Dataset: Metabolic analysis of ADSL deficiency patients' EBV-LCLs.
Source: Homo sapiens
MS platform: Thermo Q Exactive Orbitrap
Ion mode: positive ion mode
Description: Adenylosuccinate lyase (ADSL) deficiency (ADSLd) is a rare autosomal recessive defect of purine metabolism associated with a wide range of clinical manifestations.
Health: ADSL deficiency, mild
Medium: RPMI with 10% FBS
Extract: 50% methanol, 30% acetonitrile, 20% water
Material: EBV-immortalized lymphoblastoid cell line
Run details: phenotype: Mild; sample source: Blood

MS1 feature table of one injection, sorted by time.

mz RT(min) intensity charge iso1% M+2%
228.084 15.05 1.1e5 - - -
112.076 15.05 8.9e4 - - -
523.998 15.07 1.2e5 - - -
621.820 15.09 8.2e4 - - -
710.650 15.13 1.4e5 - - -
830.757 15.13 1.0e5 - - -
98.984 15.15 4.0e5 - - -
712.362 15.17 9.8e4 - - -
212.106 15.28 2.3e5 - - -
198.112 15.28 1.5e5 - - -
118.090 15.28 8.0e4 - - -
330.008 15.34 6.6e5 - - -
148.060 15.34 1.2e5 - - -
128.082 15.34 8.3e4 - - -
250.051 15.37 6.3e5 1 8 -
122.081 15.37 5.4e5 - - -
132.077 15.37 2.8e5 - - -
188.092 15.37 2.4e5 - - -
358.200 15.37 9.2e4 - - -
130.086 15.39 6.7e5 - - -
98.984 15.39 4.3e5 - - -
152.047 15.39 2.4e5 - - -
134.081 15.39 1.3e5 - - -
143.107 15.39 9.9e4 - - -
830.588 15.41 8.2e4 - - -
260.880 15.49 1.6e5 - - -
710.650 15.52 1.3e5 - - -
98.984 15.54 3.8e5 - - -
212.063 15.54 1.1e5 - - -
621.067 15.56 8.9e4 - - -
225.148 15.56 8.8e4 - - -
712.077 15.58 1.3e5 - - -
181.048 15.58 8.0e4 - - -
225.123 15.60 8.9e4 - - -
139.050 15.62 1.4e5 - - -
162.984 15.62 1.4e5 - - -
125.038 15.62 1.0e5 - - -
196.097 15.62 8.8e4 - - -
241.155 15.64 5.4e5 - - -
156.138 15.64 1.5e5 - - -
188.128 15.64 1.0e5 - - -
141.091 15.64 7.9e4 - - -
226.107 15.66 8.6e4 - - -
252.163 15.69 1.6e5 - - -
712.362 15.69 1.1e5 - - -
185.117 15.69 9.0e4 - - -
112.087 15.71 2.3e5 - - -
111.044 15.71 1.3e5 - - -
186.113 15.71 1.2e5 - - -
182.118 15.71 8.5e4 - - -
164.067 15.73 7.6e5 - - -
123.040 15.73 6.4e5 - - -
712.219 15.75 1.4e5 - - -
235.154 15.75 8.4e4 - - -
266.897 15.75 8.0e4 - - -
710.507 15.77 1.7e5 - - -
110.071 15.77 1.1e5 - - -
157.109 15.77 9.8e4 - - -
98.984 15.79 4.0e5 - - -
197.101 15.79 3.3e5 - - -
70.064 15.79 1.3e5 - - -
156.102 15.79 1.3e5 - - -
143.011 15.79 8.0e4 - - -
130.098 15.81 4.8e5 - - -
158.092 15.81 4.0e5 - - -
368.196 15.81 1.8e5 - - -
349.230 15.81 1.3e5 - - -
292.198 15.81 9.8e4 - - -
219.083 15.81 8.1e4 - - -
175.057 15.83 1.6e5 - - -
712.076 15.83 1.3e5 - - -
175.184 15.83 1.3e5 - - -
183.102 15.83 1.2e5 - - -
252.997 15.85 3.6e5 - - -
98.984 15.88 4.1e5 - - -
127.098 15.88 1.9e5 - - -
160.181 15.88 1.9e5 - - -
175.055 15.88 1.8e5 - - -
139.050 15.88 1.4e5 - - -
175.132 15.88 1.2e5 - - -
257.933 15.88 8.5e4 - - -
320.243 15.92 1.9e5 - - -
145.108 15.92 1.6e5 - - -
124.041 15.92 1.0e5 - - -
169.086 15.92 8.0e4 - - -
102.128 15.94 3.3e5 - - -
212.085 15.94 2.2e5 - - -
242.158 15.94 1.0e5 - - -
115.095 15.94 9.8e4 - - -
153.066 15.96 8.1e4 - - -
828.758 16.02 1.5e5 - - -
254.139 16.02 8.0e4 - - -
279.159 16.07 4.3e5 - - -
189.135 16.07 4.2e5 - - -
164.136 16.07 8.2e4 - - -
180.044 16.09 9.0e5 - - -
223.096 16.09 9.3e4 - - -
237.148 16.09 8.7e4 - - -
166.065 16.11 1.2e5 - - -
139.050 16.15 1.3e5 - - -
182.081 16.15 9.0e4 - - -
98.984 16.17 4.2e5 - - -
710.507 16.17 1.4e5 - - -
158.081 16.19 2.1e5 - - -
183.113 16.21 8.0e4 - - -
621.193 16.24 1.5e5 - - -
215.023 16.26 1.2e5 - - -
337.899 16.28 1.5e5 - - -
241.144 16.36 8.6e4 - - -
391.284 16.38 1.8e5 - - -
173.092 16.41 2.2e5 - - -
176.092 16.41 2.0e5 - - -
139.050 16.41 1.3e5 - - -
193.095 16.41 1.3e5 - - -
710.507 16.41 1.3e5 - - -
174.076 16.41 1.2e5 - - -
827.753 16.41 1.1e5 1 60 -
166.086 16.41 1.0e5 - - -
152.128 16.41 9.9e4 - - -
267.159 16.41 9.1e4 - - -
203.103 16.43 1.3e5 - - -
251.164 16.43 9.1e4 - - -
98.984 16.45 3.8e5 - - -
228.084 16.49 1.1e5 - - -
476.307 16.56 1.4e5 - - -
140.070 16.60 9.4e4 - - -
275.258 16.62 1.1e5 - - -
179.107 16.64 8.7e4 - - -
141.051 16.68 1.7e5 - - -
85.051 16.72 8.7e4 - - -
191.128 16.77 9.3e4 - - -
149.023 16.81 3.9e5 - - -
98.984 16.81 3.8e5 - - -
212.087 16.81 1.8e5 - - -
621.319 16.81 1.6e5 - - -
197.117 16.81 1.4e5 - - -
140.070 16.81 8.6e4 - - -
212.082 16.81 8.5e4 - - -
200.173 16.92 3.4e5 - - -
181.122 16.92 9.2e4 - - -
250.051 16.94 5.6e5 - - -
332.999 16.94 2.6e5 - - -
98.984 16.98 4.1e5 - - -
174.113 16.98 1.3e5 - - -
158.118 17.00 1.0e5 - - -
280.164 17.00 8.3e4 - - -
710.363 17.02 1.7e5 - - -
226.068 17.04 1.6e5 - - -
621.443 17.04 1.3e5 - - -
212.109 17.04 8.4e4 - - -
306.254 17.08 9.3e4 - - -
153.091 17.11 1.1e5 - - -
174.992 17.13 1.4e5 - - -
140.071 17.13 8.6e4 - - -
97.991 17.15 8.5e5 - - -
98.984 17.15 3.9e5 - - -
212.106 17.15 2.2e5 - - -
109.101 17.15 8.1e4 - - -
118.091 17.15 7.8e4 - - -
157.029 17.17 2.3e5 - - -
140.021 17.17 1.4e5 - - -
236.113 17.17 1.3e5 - - -
709.647 17.23 1.0e5 - - -
130.967 17.23 8.7e4 - - -
348.029 17.30 1.4e5 - - -
318.264 17.30 1.1e5 - - -
128.071 17.34 3.0e5 - - -
155.107 17.38 8.1e4 - - -
167.082 17.40 9.5e4 - - -
117.091 17.40 9.2e4 - - -
165.068 17.40 8.7e4 - - -
177.055 17.42 1.4e5 - - -
264.159 17.42 8.7e4 - - -
164.981 17.42 8.3e4 - - -
98.984 17.47 4.2e5 - - -
154.044 17.47 8.0e4 - - -
621.444 17.49 1.2e5 - - -
169.086 17.49 7.9e4 - - -
146.165 17.51 5.4e5 - - -
332.005 17.51 2.6e5 - - -
212.128 17.51 1.4e5 - - -
346.032 17.57 4.3e5 - - -
140.071 17.64 9.0e4 - - -
98.984 17.66 4.7e5 - - -
143.040 17.68 1.9e5 - - -
122.006 17.83 8.6e4 - - -
271.151 17.85 8.3e4 - - -
179.010 17.87 8.9e4 - - -
177.976 17.87 8.0e4 - - -
261.131 17.89 1.4e5 - - -
167.079 17.89 1.0e5 - - -
350.230 17.89 8.5e4 - - -
136.950 17.91 3.0e5 - - -
173.078 17.91 2.4e5 - - -
96.957 17.91 1.6e5 - - -
206.943 17.91 8.7e4 - - -
215.164 17.91 8.2e4 - - -
164.930 17.93 6.7e5 - - -
137.984 17.93 5.8e5 - - -
239.089 17.93 4.5e5 - - -
